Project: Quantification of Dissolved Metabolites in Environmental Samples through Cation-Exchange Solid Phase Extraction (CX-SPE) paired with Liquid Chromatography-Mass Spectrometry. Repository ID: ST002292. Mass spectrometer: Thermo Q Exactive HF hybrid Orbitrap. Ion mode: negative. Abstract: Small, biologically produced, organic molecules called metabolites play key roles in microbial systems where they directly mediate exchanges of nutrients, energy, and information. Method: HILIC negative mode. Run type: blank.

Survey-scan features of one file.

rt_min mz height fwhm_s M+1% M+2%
7.43 157.086 4.6e4 50 - -
7.44 167.053 1.8e5 86 - -
7.44 124.991 1.5e5 8 - -
7.44 242.013 1.0e5 14 - -
7.44 155.009 5.3e4 13 - -
7.47 174.078 3.7e5 3 - -
7.47 96.056 3.4e5 4 - -
7.47 162.078 3.4e5 4 - -
7.47 169.052 3.4e5 4 - -
7.47 224.094 3.2e5 5 - -
7.47 239.106 3.2e5 4 - -
7.47 237.090 3.1e5 6 - -
7.47 148.952 3.0e5 8 - -
7.47 143.035 3.0e5 4 - -
7.47 97.040 3.0e5 4 - -
7.47 108.019 3.0e5 6 - -
7.47 164.082 3.0e5 6 - -
7.47 115.029 3.0e5 6 - -
7.47 228.070 3.0e5 5 26 -
7.47 138.019 2.9e5 4 - -
7.47 176.083 2.8e5 7 - -
7.47 235.122 2.8e5 4 - -
7.47 230.105 2.8e5 6 - -
7.47 117.019 2.8e5 4 - -
7.47 151.062 2.7e5 5 - -
7.47 226.109 2.6e5 4 - -
7.47 93.008 2.6e5 5 - -
7.47 110.071 2.6e5 4 - -
7.47 104.024 2.5e5 5 - -
7.47 199.074 2.4e5 6 - -
7.47 215.094 2.4e5 4 - -
7.47 142.040 2.4e5 6 - -
7.47 119.061 2.4e5 4 - -
7.47 255.100 2.4e5 6 - -
7.47 240.089 2.4e5 6 - -
7.47 204.089 2.3e5 6 - -
7.47 293.177 2.3e5 4 - -
7.47 164.046 2.2e5 4 - -
7.47 188.094 2.2e5 6 - -
7.47 165.078 2.2e5 4 - -
7.47 137.035 2.2e5 4 - -
7.47 229.085 2.1e5 6 - -
7.47 188.057 2.1e5 6 - -
7.47 122.071 2.0e5 6 - -
7.47 193.073 2.0e5 5 - -
7.47 242.105 2.0e5 6 - -
7.47 168.030 2.0e5 4 - -
7.47 205.073 1.9e5 5 - -
7.47 139.051 1.9e5 4 - -
7.47 125.035 1.9e5 4 - -
7.47 94.040 1.8e5 7 - -
7.47 117.045 1.7e5 5 - -
7.47 120.019 1.7e5 5 - -
7.47 95.060 1.7e5 5 - -
7.47 151.051 1.7e5 6 - -
7.47 146.046 1.6e5 4 - -
7.47 111.019 1.6e5 4 - -
7.47 110.024 1.5e5 9 - -
7.47 227.093 1.5e5 71 - -
7.47 152.046 1.4e5 5 - -
7.47 191.057 1.4e5 4 - -
7.47 150.030 1.4e5 5 - -
7.47 123.067 1.4e5 6 - -
7.47 346.873 1.4e5 4 - -
7.47 141.066 1.4e5 6 - -
7.47 184.007 1.3e5 5 - -
7.47 185.046 1.3e5 5 - -
7.47 94.029 1.3e5 19 - -
7.47 199.098 1.2e5 7 - -
7.47 119.048 1.2e5 5 - -
7.47 180.078 1.2e5 6 - -
7.47 137.046 1.1e5 6 - -
7.47 215.068 1.1e5 5 - -
7.47 348.870 1.1e5 5 - -
7.47 84.019 1.0e5 6 - -
7.47 140.046 1.0e5 6 - -
7.47 378.146 9.8e4 7 - -
7.47 154.061 9.6e4 6 - -
7.47 127.050 9.6e4 6 - -
7.47 178.054 9.3e4 6 - -
7.47 112.039 8.6e4 14 - -
7.47 129.060 8.5e4 4 - -
7.47 138.030 8.5e4 9 - -
7.47 125.071 8.4e4 5 - -
7.47 93.019 8.2e4 5 - -
7.47 215.057 7.7e4 16 - -
7.47 221.155 7.6e4 10 - -
7.47 98.035 6.9e4 8 - -
7.47 126.030 6.8e4 6 - -
7.47 168.077 6.8e4 4 - -
7.47 99.055 6.8e4 5 - -
7.47 196.025 6.7e4 9 - -
7.47 120.044 6.5e4 4 - -
7.47 79.029 6.1e4 12 - -
7.47 93.045 5.8e4 15 - -
7.49 227.133 5.2e4 16 - -
7.49 194.501 4.8e4 14 - -
7.49 126.055 4.3e4 14 - -
7.50 141.001 1.2e5 19 - -
7.50 148.113 7.2e4 32 - -
7.50 215.010 4.1e4 9 - -
7.52 115.050 4.5e4 7 - -
7.53 144.066 1.2e5 15 - -
7.53 211.036 4.4e4 5 - -
7.55 84.044 9.6e4 14 - -
7.55 191.997 5.1e4 17 - -
7.56 149.060 2.4e5 17 - -
7.56 178.996 6.4e4 13 - -
7.56 144.029 5.9e4 17 - -
7.56 310.130 5.5e4 89 - -
7.56 126.019 4.4e4 20 - -
7.58 152.002 9.9e4 9 - -
7.58 61.027 6.6e4 13 - -
7.63 93.034 3.1e5 19 10 -
7.64 152.986 1.0e5 7 - -
7.66 125.899 7.7e4 43 - -
7.67 137.986 6.7e4 14 - -
7.67 61.010 4.3e4 6 - -
7.69 61.116 1.5e5 20 - -
7.69 184.001 1.3e5 9 - -
7.69 141.001 1.3e5 11 - -
7.69 168.992 7.7e4 10 - -
7.70 119.034 1.3e5 18 - -
7.73 125.899 6.4e4 11 - -
7.73 107.037 4.8e4 20 - -
7.75 123.970 7.5e4 10 - -
7.75 384.080 6.3e4 13 - -
7.77 61.027 5.7e4 21 - -
7.78 155.984 1.1e5 12 - -
7.80 194.973 7.2e4 12 - -
7.80 227.130 4.4e4 9 - -
7.81 257.240 4.6e4 47 - -
7.81 136.862 4.3e4 9 - -
7.81 142.040 4.1e4 10 - -
7.83 124.051 2.4e5 9 - -
7.83 198.078 1.5e5 12 - -
7.83 200.094 1.3e5 5 - -
7.83 179.057 1.0e5 5 - -
7.83 160.062 9.4e4 9 - -
7.83 161.083 9.4e4 15 - -
7.83 200.002 8.4e4 6 - -
7.83 228.089 7.9e4 11 - -
7.83 199.007 6.9e4 9 - -
7.83 227.128 5.4e4 33 - -
7.83 250.145 5.0e4 11 - -
7.83 200.057 4.7e4 31 - -
7.83 242.105 4.7e4 22 - -
7.83 176.082 4.5e4 10 - -
7.83 227.105 4.4e4 13 - -
7.83 230.105 4.3e4 9 - -
7.84 61.996 2.8e5 7 - -
7.84 135.067 1.9e5 7 - -
7.84 160.497 9.6e4 11 - -
7.84 119.024 8.5e4 10 - -
7.84 178.062 6.0e4 8 - -
7.84 154.061 4.8e4 12 - -
7.84 379.139 4.6e4 7 - -
7.84 211.074 4.3e4 23 - -
7.84 243.100 4.2e4 7 - -
7.86 158.072 6.6e4 21 - -
7.86 109.051 5.5e4 11 - -
7.86 199.062 4.7e4 9 - -
7.86 151.051 4.3e4 17 - -
7.86 94.997 4.2e4 13 - -
7.88 139.998 1.2e5 10 - -
7.88 132.029 5.4e4 44 - -
7.89 61.998 6.9e4 10 - -
7.91 130.040 3.5e5 9 - -
7.91 122.035 3.2e5 9 - -
7.91 110.035 3.0e5 10 - -
7.91 66.009 2.8e5 5 - -
7.91 186.078 2.8e5 9 - -
7.91 65.997 2.4e5 9 - -
7.91 138.066 2.3e5 9 - -
7.91 90.009 2.0e5 9 - -
7.91 173.083 1.8e5 9 - -
7.91 121.040 1.7e5 9 - -
7.91 108.019 1.6e5 10 - -
7.91 134.071 1.6e5 9 - -
7.91 108.056 1.5e5 9 - -
7.91 144.056 1.5e5 9 - -
7.91 146.072 1.4e5 12 - -
7.91 149.046 1.4e5 9 - -
7.91 161.046 1.1e5 12 - -
7.91 162.078 1.0e5 10 - -
7.91 76.987 9.8e4 6 - -
7.91 104.024 8.8e4 13 - -
7.91 135.056 8.3e4 9 - -
7.91 140.046 8.1e4 6 - -
7.91 76.003 7.2e4 7 - -
7.91 94.004 7.0e4 21 - -
7.91 151.062 6.5e4 10 - -
7.91 122.071 5.1e4 13 - -
7.91 224.093 5.0e4 24 - -
7.91 137.046 4.9e4 20 - -
7.91 193.073 4.8e4 10 - -
7.91 146.054 4.5e4 19 - -
7.91 218.104 4.4e4 9 - -
7.92 233.924 5.7e4 37 - -
7.92 221.082 5.7e4 15 - -
7.92 237.090 4.8e4 11 - -
7.94 79.956 2.5e5 46 - -
7.94 160.018 5.4e4 11 - -
7.97 125.899 7.5e4 28 - -
8.00 61.027 6.3e4 10 - -
8.03 110.939 4.8e4 84 - -
8.05 139.965 1.3e5 14 - -
8.06 256.029 9.8e4 10 - -
8.06 227.997 9.5e4 9 - -
8.06 228.932 4.6e4 31 - -
8.08 200.986 7.5e4 24 - -
8.11 202.991 1.5e5 15 - -
8.13 135.067 1.6e5 6 - -
8.13 200.094 1.2e5 5 - -
8.13 179.057 9.2e4 7 - -
8.14 210.059 2.2e5 20 - -
8.14 141.001 1.5e5 86 - -
8.14 132.867 1.2e5 18 - -
8.14 212.134 6.5e4 11 - -
8.14 126.030 4.3e4 19 - -
8.14 94.997 4.3e4 10 - -
8.14 109.051 4.2e4 9 - -
8.16 61.996 3.1e5 10 - -
8.16 66.009 1.8e5 11 - -
8.16 76.003 6.5e4 11 - -
8.16 174.961 5.2e4 48 - -
8.17 209.934 4.4e4 16 - -
8.17 82.960 4.3e4 54 - -
8.20 201.113 2.2e5 9 - -
8.20 164.065 4.2e4 17 - -
8.22 100.052 7.2e4 7 - -
8.22 226.010 4.5e4 37 - -
8.24 93.045 8.8e4 13 - -
8.24 310.903 5.5e4 23 - -
8.24 94.962 5.1e4 76 - -
8.25 137.035 1.5e5 19 - -
8.25 257.940 1.1e5 5 - -
8.25 313.932 6.0e4 11 - -
8.25 79.029 5.6e4 9 - -
8.25 305.013 5.4e4 14 - -
8.25 61.004 5.0e4 23 - -
8.27 212.131 6.9e4 56 - -
8.27 243.088 5.9e4 118 - -
8.30 61.116 2.0e5 7 - -
8.30 190.002 8.8e4 11 - -
8.31 189.983 1.1e5 16 32 -
8.33 212.018 7.2e4 90 - -
8.33 421.170 5.7e4 11 - -
8.34 163.896 9.6e4 11 - -
8.34 253.884 6.4e4 13 - -
8.34 259.732 5.1e4 7 - -
8.34 152.035 4.7e4 50 - -
8.36 330.862 2.2e5 11 15 94
8.36 101.060 1.7e5 140 - -
8.36 292.005 1.2e5 14 - -
8.36 184.823 7.1e4 8 - -
8.36 104.024 6.9e4 12 - -
8.36 255.882 6.4e4 10 - -
8.36 224.763 5.7e4 10 - -
8.38 182.825 1.4e5 8 - -
8.38 290.007 9.9e4 16 - -
8.38 222.765 8.2e4 9 - -
8.38 169.849 8.2e4 11 - -
8.38 180.827 6.6e4 9 - -
8.38 257.734 5.5e4 7 - -
8.38 176.817 4.5e4 17 - -
8.39 301.889 8.6e4 12 - -
8.39 165.894 7.6e4 12 - -
8.41 227.117 5.8e4 34 - -
8.41 167.851 5.5e4 10 - -
8.42 61.001 3.3e5 7 - -
8.42 212.134 5.9e4 8 - -
8.44 303.887 7.1e4 11 - -
8.44 153.030 4.5e4 9 - -
8.45 178.815 6.3e4 21 - -
8.47 473.284 4.3e4 12 - -
8.48 122.035 1.9e5 10 - -
8.48 272.019 1.7e5 138 - -
8.48 330.992 1.6e5 12 - -
8.48 150.030 6.8e4 33 - -
8.50 167.053 1.3e5 8 - -
8.50 312.012 9.8e4 48 - -
8.50 178.054 4.3e4 7 - -
8.52 185.012 2.0e5 9 - -
8.52 146.965 9.1e4 27 - -
8.52 118.050 5.2e4 107 - -
8.53 250.145 4.3e4 16 - -
8.55 175.986 5.9e4 11 - -
8.56 89.013 9.4e4 10 - -
8.56 133.040 9.2e4 11 - -
8.58 195.051 2.6e5 63 - -
8.58 227.997 6.2e4 11 - -
8.61 202.073 1.0e5 7 - -
8.62 131.035 3.5e5 7 - -
8.62 66.009 3.0e5 6 - -
8.62 124.051 2.8e5 21 - -
8.62 108.019 2.6e5 7 - -
8.62 122.967 2.1e5 140 - -
8.62 93.008 1.8e5 6 - -
8.62 162.067 1.8e5 7 - -
8.62 90.009 1.6e5 10 - -
8.62 121.040 1.5e5 7 - -
8.62 144.056 1.5e5 9 - -
8.62 146.072 1.3e5 9 - -
8.62 134.072 1.3e5 3 - -
8.62 69.008 1.2e5 7 - -
8.62 162.078 1.1e5 7 - -
8.62 164.046 1.0e5 6 - -
8.62 76.987 1.0e5 17 - -
8.62 146.035 1.0e5 7 - -
8.62 152.046 1.0e5 6 - -
8.62 216.089 9.7e4 7 - -
8.62 76.003 9.4e4 7 - -
8.62 160.051 9.1e4 9 - -
8.62 94.004 7.6e4 7 - -
8.62 119.024 7.3e4 17 - -
8.62 123.067 6.9e4 8 - -
8.62 174.067 6.9e4 20 - -
8.62 188.057 6.7e4 10 - -
8.62 120.019 6.5e4 34 - -
8.62 117.045 5.8e4 7 - -
8.62 158.072 5.5e4 28 - -
8.62 151.062 5.5e4 21 - -
8.62 109.051 5.3e4 7 - -
8.62 148.062 4.9e4 8 - -
8.62 223.073 4.9e4 7 - -
8.62 243.100 4.9e4 14 - -
8.62 228.089 4.8e4 40 - -
8.62 255.100 4.6e4 7 - -
8.62 200.057 4.4e4 19 - -
8.62 211.074 4.4e4 8 - -
8.62 142.040 4.2e4 14 - -
8.64 167.053 1.7e5 22 - -
8.64 155.946 1.4e5 48 - -
8.64 188.939 8.6e4 78 - -
8.66 227.110 5.7e4 18 - -
8.66 146.045 4.8e4 21 - -
8.69 167.002 7.8e4 9 - -
8.69 256.029 4.5e4 9 - -
8.70 61.027 6.0e4 44 - -
8.70 151.025 5.7e4 15 - -
8.72 200.986 6.1e4 14 - -
8.72 216.005 4.4e4 14 - -
8.72 238.128 4.1e4 33 - -
8.73 156.944 9.6e4 45 - -
8.73 132.867 8.2e4 23 - -
8.73 166.014 6.0e4 52 - -
8.75 183.992 1.2e5 9 - -
8.75 163.076 5.7e4 18 - -
8.76 114.935 2.3e5 7 - -
8.78 260.052 4.3e4 12 - -
8.80 79.956 2.6e5 23 - -
8.80 116.034 1.9e5 13 - -
8.80 305.050 1.2e5 9 - -
8.80 224.020 8.8e4 11 - -
8.80 162.959 8.3e4 98 - -
8.80 212.131 7.9e4 30 - -
8.80 94.996 4.9e4 91 - -
8.80 234.042 4.3e4 48 - -
8.80 179.997 4.3e4 21 - -
8.81 207.066 1.1e5 13 - -
8.81 210.041 4.3e4 21 - -
8.83 152.020 2.9e5 11 23 -
8.83 122.035 2.1e5 7 - -
8.84 111.019 1.3e5 13 - -
8.84 212.019 6.5e4 24 - -
8.84 235.061 5.2e4 17 - -
8.84 158.072 5.2e4 9 - -
8.84 94.962 5.1e4 70 - -
8.84 242.104 4.7e4 10 - -
8.86 61.116 2.4e5 5 - -
8.86 105.018 1.4e5 12 - -
8.86 138.019 1.1e5 4 - -
8.86 211.276 6.9e4 29 - -
8.86 212.878 6.7e4 19 - -
8.87 222.964 9.4e4 13 - -
8.87 221.045 5.5e4 15 - -
8.89 79.956 3.6e5 6 - -
8.89 116.959 6.1e4 12 - -
8.89 84.990 4.6e4 40 - -
8.90 214.081 2.3e5 7 - -
8.90 78.966 1.9e5 318 - -
8.90 311.952 9.5e4 11 - -
8.90 182.994 6.2e4 10 - -
8.90 61.027 5.7e4 16 - -
8.90 228.932 5.5e4 22 - -
8.90 61.004 4.7e4 7 - -
8.90 211.074 4.7e4 11 - -
8.92 159.968 1.7e5 11 - -
8.92 217.108 1.2e5 13 - -
8.92 138.985 1.0e5 11 - -
8.92 389.930 6.5e4 11 - -
8.92 298.963 4.9e4 7 - -
8.92 327.031 4.8e4 10 - -
8.92 228.070 4.6e4 78 - -
8.94 114.935 2.2e5 29 - -
8.94 349.075 9.5e4 8 - -
8.94 138.983 6.7e4 10 - -
8.94 215.056 4.8e4 40 - -
8.95 117.091 5.6e4 7 - -
